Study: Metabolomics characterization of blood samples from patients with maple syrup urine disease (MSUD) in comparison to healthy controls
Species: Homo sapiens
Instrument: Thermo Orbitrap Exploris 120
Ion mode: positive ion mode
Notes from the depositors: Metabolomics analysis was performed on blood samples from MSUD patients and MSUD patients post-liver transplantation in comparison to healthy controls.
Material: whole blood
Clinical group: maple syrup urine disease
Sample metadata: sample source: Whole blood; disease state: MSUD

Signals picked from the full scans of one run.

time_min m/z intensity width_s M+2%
3.65 398.762 4.4e5 2 -
3.65 153.993 4.3e5 3 -
3.65 110.519 3.8e5 2 -
3.65 92.522 3.6e5 2 -
3.65 121.023 3.4e5 2 -
3.65 103.032 3.3e5 2 -
3.65 132.032 3.1e5 2 -
3.65 284.911 3.1e5 4 -
3.65 255.944 3.0e5 1 -
3.65 857.972 3.0e5 3 -
3.65 120.526 2.9e5 1 -
3.65 133.975 2.6e5 2 -
3.65 152.995 2.5e5 3 -
3.65 399.770 2.5e5 2 -
3.65 184.485 2.2e5 2 -
3.65 275.912 2.1e5 2 -
3.65 133.032 2.1e5 1 -
3.65 208.039 2.0e5 2 -
3.65 160.984 1.9e5 2 -
3.65 103.051 1.9e5 10 -
3.65 286.906 1.8e5 2 -
3.65 100.033 1.7e5 2 -
3.65 464.242 1.4e5 4 -
3.65 709.975 1.4e5 2 -
3.65 74.531 1.3e5 3 -
3.65 130.522 1.3e6 3 -
3.65 91.028 1.1e6 2 -
3.65 89.008 9.9e5 3 -
3.65 123.049 8.0e5 1 -
3.65 857.771 6.7e5 2 -
3.65 131.974 4.7e5 4 -
3.65 140.962 4.4e5 3 -
3.65 101.010 2.9e5 2 -
3.65 131.055 2.4e5 2 -
3.65 130.035 2.2e5 1 -
3.65 769.151 1.9e5 4 -
3.65 440.198 1.8e5 4 -
3.65 527.294 1.2e5 3 -
3.66 660.057 4.9e5 2 -
3.66 112.967 4.6e5 3 -
